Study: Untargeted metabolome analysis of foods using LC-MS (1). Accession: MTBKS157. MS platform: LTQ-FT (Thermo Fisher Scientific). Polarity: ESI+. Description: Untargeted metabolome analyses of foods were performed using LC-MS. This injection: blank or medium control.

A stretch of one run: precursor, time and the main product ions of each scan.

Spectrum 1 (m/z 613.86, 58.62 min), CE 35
<masses>345.18 452.28 497.98 541.17 566.02 567.43 576.90 594.66 596.45 613.96</masses>
<heights>25 16 28 32 23 23 100 47 43 40</heights>

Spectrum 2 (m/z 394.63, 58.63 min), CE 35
<masses>239.04 292.82 323.34 341.15 344.79 351.34 359.33 363.25 376.33 377.35</masses>
<heights>17 13 14 25 10 21 40 16 28 100</heights>

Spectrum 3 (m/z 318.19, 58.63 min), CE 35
<masses>157.24 165.32 181.18 193.24 201.22 276.94 283.12 300.76</masses>
<heights>11 59 19 15 17 27 22 100</heights>

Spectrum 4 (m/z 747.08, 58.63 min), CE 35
<masses>222.20 227.28 655.01 693.10 702.44 704.90 727.47 729.81</masses>
<heights>32 44 45 100 28 53 36 55</heights>

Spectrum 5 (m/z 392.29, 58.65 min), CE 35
<masses>149.05 150.06 166.96 260.50 261.26 278.86 280.02 356.56 357.36 374.98</masses>
<heights>100 49 58 26 26 60 97 32 29 97</heights>

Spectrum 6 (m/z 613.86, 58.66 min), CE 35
<masses>310.74 334.35 360.24 398.09 514.35 557.26 590.98 595.15 596.05 605.53</masses>
<heights>50 100 94 35 55 48 61 74 44 34</heights>

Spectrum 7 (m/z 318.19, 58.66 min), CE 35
<masses>109.06 156.86 193.11 203.38 262.30 276.94 283.11 287.14 300.19 300.96</masses>
<heights>9 10 12 10 10 11 14 13 55 100</heights>

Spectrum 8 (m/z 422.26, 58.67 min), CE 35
<masses>194.97 257.34 265.23 272.75 362.22 369.24 387.05 404.61 405.22 412.90</masses>
<heights>25 25 39 32 27 100 26 29 26 32</heights>

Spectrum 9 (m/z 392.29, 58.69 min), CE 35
<masses>149.02 149.96 166.77 259.14 261.19 278.85 280.03 356.80 374.31 375.15</masses>
<heights>100 54 47 28 26 31 64 38 28 35</heights>

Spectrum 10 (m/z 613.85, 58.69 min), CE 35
<masses>410.48 419.42 421.92 424.15 472.31 533.89 551.67 567.96 569.47 595.77</masses>
<heights>66 26 15 40 50 55 100 33 45 51</heights>

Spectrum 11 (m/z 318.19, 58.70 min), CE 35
<masses>108.95 157.04 198.98 242.85 247.21 254.87 262.22 283.06 301.07 307.88</masses>
<heights>6 4 5 7 7 6 5 5 100 9</heights>

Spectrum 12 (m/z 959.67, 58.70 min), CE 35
<masses>590.85</masses>
<heights>100</heights>

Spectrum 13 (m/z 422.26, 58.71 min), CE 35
<masses>283.36 312.74 373.17 376.30 380.98 387.12 391.04 404.33 405.27 413.23</masses>
<heights>28 23 37 100 21 32 26 49 28 78</heights>

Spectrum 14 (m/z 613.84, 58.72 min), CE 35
<masses>155.35 337.44 360.97 470.22 523.04 527.38 554.45 568.35 577.28 596.31</masses>
<heights>52 49 100 33 41 60 36 27 56 85</heights>

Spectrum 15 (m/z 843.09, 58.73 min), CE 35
<masses>714.89 760.82 765.10 798.51 824.79 828.33 836.71</masses>
<heights>25 89 78 58 77 100 20</heights>

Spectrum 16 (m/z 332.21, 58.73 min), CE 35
<masses>233.19 255.15 269.28 282.92 290.54 296.82 301.12 313.95 315.00 316.85</masses>
<heights>24 12 14 20 11 21 34 100 88 12</heights>

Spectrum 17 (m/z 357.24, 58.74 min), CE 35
<masses>105.08 245.23 283.09 310.76 315.23 316.09 321.32 322.37 336.10 339.20</masses>
<heights>2 6 2 4 2 2 6 3 3 100</heights>

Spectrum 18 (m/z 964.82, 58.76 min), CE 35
<masses>874.96 899.08 917.94 928.04</masses>
<heights>95 100 17 62</heights>

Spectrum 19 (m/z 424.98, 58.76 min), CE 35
<masses>225.11 295.06 309.37 362.39 365.11 389.06 398.12 407.24 408.42 415.70</masses>
<heights>37 16 21 10 16 20 25 100 9 20</heights>

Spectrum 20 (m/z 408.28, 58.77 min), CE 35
<masses>154.62 199.19 225.06 236.05 291.50 323.13 345.22 362.47 390.15 391.17</masses>
<heights>9 16 22 10 8 10 10 12 44 100</heights>

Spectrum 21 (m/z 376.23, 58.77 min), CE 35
<masses>199.26 202.71 246.34 313.40 323.10 327.27 340.21 341.26 358.28 358.97</masses>
<heights>12 17 16 20 23 44 27 100 58 59</heights>

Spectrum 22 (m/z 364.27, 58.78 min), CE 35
<masses>165.19 211.22 225.21 240.84 297.40 323.09 329.13 345.24 346.55 347.33</masses>
<heights>12 9 11 14 10 24 17 12 100 8</heights>

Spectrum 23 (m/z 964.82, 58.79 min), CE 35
<masses>455.33 553.60 678.66 796.16 837.65 922.73 929.89</masses>
<heights>22 49 14 12 38 14 100</heights>

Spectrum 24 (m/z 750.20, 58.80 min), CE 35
<masses>294.06 572.12 704.25</masses>
<heights>76 43 100</heights>

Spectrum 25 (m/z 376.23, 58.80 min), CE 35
<masses>169.35 291.24 305.03 317.27 327.00 336.58 340.31 340.95 358.42 359.14</masses>
<heights>39 22 22 17 100 22 21 47 49 49</heights>

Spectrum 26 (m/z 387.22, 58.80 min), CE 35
<masses>195.07 199.02 217.01 252.88 255.17 358.36 369.49 382.86</masses>
<heights>28 25 36 21 23 47 100 71</heights>

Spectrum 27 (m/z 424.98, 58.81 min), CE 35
<masses>297.24 336.27 351.34 374.12 384.09 389.02 406.36 407.31 408.21 409.00</masses>
<heights>22 20 51 27 35 34 65 100 29 74</heights>

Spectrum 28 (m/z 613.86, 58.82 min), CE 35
<masses>441.32 477.86 577.88</masses>
<heights>100 56 44</heights>

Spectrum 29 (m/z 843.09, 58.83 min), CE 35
<masses>610.86 806.30 817.09</masses>
<heights>51 99 100</heights>

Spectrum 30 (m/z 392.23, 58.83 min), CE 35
<masses>149.04 149.99 167.02 168.04 278.57 279.99 356.58 360.98 364.26 375.03</masses>
<heights>100 40 35 28 37 38 51 22 20 34</heights>

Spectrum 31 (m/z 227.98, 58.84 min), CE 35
<masses>95.27 144.18 148.09 170.13 186.92 192.12 207.09 209.35 211.28 219.61</masses>
<heights>3 3 4 7 100 6 8 3 6 2</heights>

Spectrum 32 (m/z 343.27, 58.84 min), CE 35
<masses>122.96 221.28 228.17 291.31 297.21 301.95 308.25 309.30 320.62 325.25</masses>
<heights>4 4 4 5 6 4 9 5 3 100</heights>

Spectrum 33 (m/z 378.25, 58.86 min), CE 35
<masses>193.16 197.33 216.51 289.01 319.62 329.12 336.83 343.12 360.03 361.14</masses>
<heights>26 27 41 71 26 51 29 65 48 100</heights>

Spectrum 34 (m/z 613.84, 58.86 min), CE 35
<masses>268.19 415.15 421.67 469.41 470.05 570.04 595.19 597.29 600.69 605.58</masses>
<heights>23 21 42 46 20 55 100 41 26 23</heights>

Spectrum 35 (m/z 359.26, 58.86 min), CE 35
<masses>219.18 231.18 265.11 271.26 289.34 311.08 319.04 325.07 342.25 343.16</masses>
<heights>36 32 38 49 42 38 30 66 100 70</heights>

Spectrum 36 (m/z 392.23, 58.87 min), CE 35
<masses>113.72 148.94 149.83 169.04 213.25 343.23 345.82 356.97 374.26 375.30</masses>
<heights>58 79 49 79 38 82 100 47 82 93</heights>

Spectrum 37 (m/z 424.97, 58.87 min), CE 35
<masses>137.00 311.39 335.25 379.39 383.17 394.94 398.68 405.72 406.64 407.33</masses>
<heights>29 20 21 29 32 22 16 26 73 100</heights>

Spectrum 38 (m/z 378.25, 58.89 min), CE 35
<masses>154.72 161.29 242.82 269.13 329.01 336.19 336.83 342.94 360.19 361.09</masses>
<heights>13 13 21 12 31 14 13 60 100 58</heights>

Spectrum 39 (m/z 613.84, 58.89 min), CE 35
<masses>273.21 403.06 485.42 487.05 517.25 522.99 545.01 577.46 595.13 596.50</masses>
<heights>68 23 56 32 45 30 100 33 59 62</heights>

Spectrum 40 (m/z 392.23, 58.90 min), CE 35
<masses>149.09 149.98 166.90 167.64 181.33 261.02 279.06 279.93 295.46 343.05</masses>
<heights>100 62 54 24 22 65 96 29 58 31</heights>

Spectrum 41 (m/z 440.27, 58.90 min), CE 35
<masses>237.23 250.30 314.85 337.89 353.31 366.65 405.26 420.20 422.36 423.06</masses>
<heights>20 9 18 9 11 52 40 27 100 23</heights>

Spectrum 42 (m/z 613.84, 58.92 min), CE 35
<masses>329.34 331.08 509.33 577.20 582.54 584.91 590.03 592.09 595.05 601.48</masses>
<heights>23 25 21 71 46 26 24 100 35 53</heights>

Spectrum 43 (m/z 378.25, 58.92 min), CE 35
<masses>146.74 237.42 249.00 275.29 288.85 307.21 342.96 360.21 361.13 364.26</masses>
<heights>33 15 25 32 27 18 44 86 100 15</heights>

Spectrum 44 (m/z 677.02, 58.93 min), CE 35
<masses>359.40 577.39 609.93 614.76 632.96 641.34 649.34 658.12 659.47 664.86</masses>
<heights>61 65 46 100 69 33 33 62 85 58</heights>

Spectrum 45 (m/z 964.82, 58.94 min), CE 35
<masses>708.63 834.32 905.16</masses>
<heights>19 23 100</heights>

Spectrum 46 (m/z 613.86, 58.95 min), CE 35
<masses>200.98 243.90 282.24 387.85 401.88 503.09 553.12 573.54 576.96 595.25</masses>
<heights>43 45 49 44 41 78 69 65 47 100</heights>

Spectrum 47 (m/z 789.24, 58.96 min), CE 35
<masses>296.17 586.39 603.53 632.83 635.16 691.13 709.79 718.22 729.96 771.77</masses>
<heights>79 30 100 42 67 57 100 28 41 27</heights>

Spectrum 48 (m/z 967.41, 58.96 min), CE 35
<masses>256.33 714.97 739.18 807.80 837.40 858.47 929.01 931.09 939.74</masses>
<heights>6 11 16 13 100 6 14 5 12</heights>

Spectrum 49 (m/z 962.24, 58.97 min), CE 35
<masses>386.38 434.27 815.56 915.79</masses>
<heights>30 43 32 100</heights>

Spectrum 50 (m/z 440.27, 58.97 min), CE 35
<masses>175.19 319.53 357.43 358.50 386.82 399.37 402.70 419.23 423.11 432.03</masses>
<heights>42 34 38 39 46 40 41 100 41 31</heights>

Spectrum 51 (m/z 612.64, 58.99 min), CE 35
<masses>248.61 345.29 346.53 405.87 464.15 522.06 570.91 576.60 594.16 604.02</masses>
<heights>44 44 38 70 54 38 79 100 58 68</heights>

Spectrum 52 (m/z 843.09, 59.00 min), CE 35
<masses>589.23 594.27 621.59 644.68 658.00 716.66 754.16 831.50</masses>
<heights>9 14 37 39 51 100 27 74</heights>

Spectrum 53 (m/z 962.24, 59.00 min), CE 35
<masses>327.35 555.75 754.80</masses>
<heights>46 100 39</heights>

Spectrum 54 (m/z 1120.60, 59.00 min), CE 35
<masses>357.61 683.09 748.37 879.20 990.34 1072.05 1082.10</masses>
<heights>26 58 69 100 40 75 97</heights>

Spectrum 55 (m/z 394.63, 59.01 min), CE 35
<masses>122.95 211.11 247.33 267.03 280.85 333.21 337.34 363.32 376.14 377.18</masses>
<heights>8 12 14 13 6 15 18 7 43 100</heights>

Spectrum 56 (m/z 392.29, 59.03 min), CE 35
<masses>148.98 150.08 177.28 261.55 278.92 280.14 324.97 356.85 374.16 375.02</masses>
<heights>100 35 27 39 30 96 26 37 26 56</heights>

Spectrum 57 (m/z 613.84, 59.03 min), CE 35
<masses>158.21 411.16 583.63</masses>
<heights>40 100 49</heights>

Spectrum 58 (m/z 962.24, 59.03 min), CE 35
<masses>290.56 601.49 742.96 806.77 819.70 834.18 892.95 899.86 903.90 943.43</masses>
<heights>21 44 31 19 29 31 73 41 56 100</heights>

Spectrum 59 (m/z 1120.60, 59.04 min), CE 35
<masses>369.33 384.76 738.48 766.06 790.04 858.19 890.24 990.22 1047.22 1083.58</masses>
<heights>5 5 13 8 7 22 6 34 100 11</heights>

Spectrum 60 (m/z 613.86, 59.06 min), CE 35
<masses>329.66 339.09 425.21 495.51 499.13 503.64 509.21 553.29 595.51 605.56</masses>
<heights>82 36 36 41 85 41 72 80 80 100</heights>

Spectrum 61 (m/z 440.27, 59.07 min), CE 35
<masses>201.10 259.07 261.25 333.40 362.62 396.60 399.32 410.07 416.56 422.60</masses>
<heights>44 44 39 93 56 38 50 100 56 39</heights>

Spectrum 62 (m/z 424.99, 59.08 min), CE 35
<masses>247.30 281.39 351.36 364.41 365.20 367.54 377.89 389.11 406.37 407.18</masses>
<heights>13 34 14 16 49 22 21 18 86 100</heights>

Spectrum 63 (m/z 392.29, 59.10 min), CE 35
<masses>149.11 166.65 278.71 279.99 294.96 301.61 322.71 357.06 374.21 375.04</masses>
<heights>54 46 41 100 24 16 42 23 58 34</heights>

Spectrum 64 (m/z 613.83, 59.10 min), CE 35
<masses>214.42 427.27 427.99 525.24 547.00 553.90 557.77 569.45 570.80 595.31</masses>
<heights>37 33 27 26 32 48 30 30 28 100</heights>

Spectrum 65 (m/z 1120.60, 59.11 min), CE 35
<masses>878.06 1107.73</masses>
<heights>100 27</heights>

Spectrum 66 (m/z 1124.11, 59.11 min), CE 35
<masses>927.22 992.07</masses>
<heights>44 100</heights>

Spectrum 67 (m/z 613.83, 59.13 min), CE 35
<masses>171.46 290.11 352.77 370.26 391.92 569.30 613.48</masses>
<heights>34 100 76 32 32 67 29</heights>

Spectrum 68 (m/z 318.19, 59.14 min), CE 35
<masses>153.10 156.85 169.04 184.91 241.03 269.35 276.93 282.98 300.14 300.92</masses>
<heights>5 6 11 5 4 4 5 9 7 100</heights>

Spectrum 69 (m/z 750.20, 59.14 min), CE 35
<masses>265.13 361.51 693.02 705.06 705.74 712.33 731.46 732.29 732.98 736.99</masses>
<heights>18 18 64 42 100 22 55 18 10 90</heights>

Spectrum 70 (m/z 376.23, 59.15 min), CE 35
<masses>219.24 249.65 282.85 305.38 327.13 332.75 340.93 358.42 359.45 363.97</masses>
<heights>27 21 25 53 100 25 62 49 35 51</heights>

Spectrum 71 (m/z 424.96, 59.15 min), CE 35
<masses>256.24 269.19 281.24 315.28 360.76 367.35 383.18 389.51 406.36 407.22</masses>
<heights>18 25 15 13 13 27 19 25 68 100</heights>

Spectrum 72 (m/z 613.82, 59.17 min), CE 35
<masses>349.88 430.28 546.36 550.30 555.64 568.48 581.21 591.59 595.57 596.36</masses>
<heights>55 34 58 56 35 37 52 100 98 48</heights>

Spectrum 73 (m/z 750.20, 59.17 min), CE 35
<masses>302.33 626.88</masses>
<heights>91 100</heights>

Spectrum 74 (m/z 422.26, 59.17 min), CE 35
<masses>221.43 278.96 283.30 285.21 290.30 337.46 358.90 381.30 404.61 406.22</masses>
<heights>34 29 21 21 31 100 20 72 84 22</heights>

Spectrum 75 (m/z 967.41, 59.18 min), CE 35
<masses>379.67 741.84 809.29 930.89</masses>
<heights>46 65 100 21</heights>

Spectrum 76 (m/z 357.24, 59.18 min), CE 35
<masses>235.02 239.14 245.13 263.17 269.13 281.28 287.99 315.96 321.14 339.44</masses>
<heights>6 7 7 6 9 6 7 14 13 100</heights>

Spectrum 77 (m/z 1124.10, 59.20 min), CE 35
<masses>483.98 620.24 1061.35 1088.26 1098.49 1117.20 1124.30</masses>
<heights>60 33 95 47 35 59 100</heights>

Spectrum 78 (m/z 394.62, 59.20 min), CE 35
<masses>204.98 275.34 292.90 302.98 334.32 345.15 358.15 358.97 363.03 377.03</masses>
<heights>12 13 15 11 20 12 26 25 12 100</heights>

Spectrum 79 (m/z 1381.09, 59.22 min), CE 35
<masses>963.35 997.63 1138.00</masses>
<heights>100 18 21</heights>

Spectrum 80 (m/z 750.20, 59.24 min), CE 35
<masses>252.23</masses>
<heights>100</heights>

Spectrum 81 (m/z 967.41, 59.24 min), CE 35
<masses>965.69</masses>
<heights>100</heights>

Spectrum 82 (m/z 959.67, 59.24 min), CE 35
<masses>477.64 787.97 813.72 867.45 906.83 924.25 937.30</masses>
<heights>22 11 36 40 100 25 14</heights>

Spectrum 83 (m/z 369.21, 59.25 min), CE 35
<masses>193.43 199.08 237.23 281.12 295.25 311.25 327.09 328.26 333.07 351.13</masses>
<heights>8 8 13 15 27 8 8 14 10 100</heights>

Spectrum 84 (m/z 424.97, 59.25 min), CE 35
<masses>200.95 251.14 290.27 337.21 371.62 389.10 393.43 406.20 407.26 416.30</masses>
<heights>14 17 14 17 12 25 17 24 100 20</heights>

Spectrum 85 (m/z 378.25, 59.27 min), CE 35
<masses>139.05 149.25 216.86 288.84 310.91 328.99 342.97 359.46 360.15 361.11</masses>
<heights>39 23 29 29 23 34 63 35 70 100</heights>

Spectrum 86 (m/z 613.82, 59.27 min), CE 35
<masses>366.19 485.31 506.33 511.26 523.41 554.32 577.96 593.06 595.43 596.25</masses>
<heights>32 35 54 71 56 94 40 17 100 40</heights>

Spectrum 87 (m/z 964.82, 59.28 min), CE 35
<masses>273.25</masses>
<heights>100</heights>

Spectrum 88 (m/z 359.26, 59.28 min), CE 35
<masses>210.94 231.09 237.19 271.26 289.32 311.21 324.39 325.24 342.30 343.20</masses>
<heights>15 13 16 24 31 18 21 27 100 23</heights>

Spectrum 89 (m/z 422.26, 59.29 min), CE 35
<masses>261.32 267.14 285.31 297.45 303.78 345.01 380.19 387.28 403.25 404.45</masses>
<heights>40 42 24 52 27 23 100 53 49 50</heights>

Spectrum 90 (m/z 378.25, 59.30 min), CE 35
<masses>144.93 193.12 253.28 273.03 289.20 329.03 343.04 346.45 360.29 361.18</masses>
<heights>31 15 13 15 32 26 29 13 50 100</heights>

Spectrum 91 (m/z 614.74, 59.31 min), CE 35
<masses>420.82 513.39 549.93 554.47 568.14 587.04 596.56 597.21</masses>
<heights>13 11 50 75 12 11 100 63</heights>

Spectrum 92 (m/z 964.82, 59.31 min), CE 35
<masses>428.59 668.32 875.14 918.00 944.93</masses>
<heights>92 59 32 49 100</heights>

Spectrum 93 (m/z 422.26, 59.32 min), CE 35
<masses>229.86 247.02 275.27 370.19 381.23 386.19 386.98 390.75 394.03 404.91</masses>
<heights>18 19 15 15 15 19 22 16 18 100</heights>

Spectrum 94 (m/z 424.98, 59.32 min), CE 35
<masses>249.32 251.29 297.32 338.48 365.09 378.90 388.53 406.22 407.24 408.15</masses>
<heights>19 24 18 22 72 22 18 34 100 32</heights>

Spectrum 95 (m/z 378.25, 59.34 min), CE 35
<masses>144.32 144.94 249.14 288.96 329.10 342.68 343.32 360.23 361.15 367.80</masses>
<heights>14 13 13 44 27 30 29 100 70 18</heights>

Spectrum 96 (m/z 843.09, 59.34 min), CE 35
<masses>565.57 580.49 630.41 646.55 679.18 765.50 829.96</masses>
<heights>27 12 6 6 4 11 100</heights>

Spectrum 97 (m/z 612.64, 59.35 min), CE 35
<masses>301.23 419.43 489.96 519.31 521.03 536.97 566.25 577.06 595.42 604.25</masses>
<heights>54 49 38 42 35 40 34 40 62 100</heights>

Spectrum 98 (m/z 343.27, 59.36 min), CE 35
<masses>179.15 188.06 258.96 301.98 307.09 308.46 325.33 326.20</masses>
<heights>3 3 2 3 3 3 100 3</heights>

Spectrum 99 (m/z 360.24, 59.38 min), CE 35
<masses>168.96 231.04 237.30 289.11 318.75 324.37 325.31 329.07 342.02 342.91</masses>
<heights>13 14 16 24 19 53 16 18 79 100</heights>

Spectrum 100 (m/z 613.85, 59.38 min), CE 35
<masses>460.47 516.99 559.27 566.96 571.05 578.06 585.19 589.36 595.05 605.19</masses>
<heights>66 41 64 65 100 50 65 79 61 60</heights>
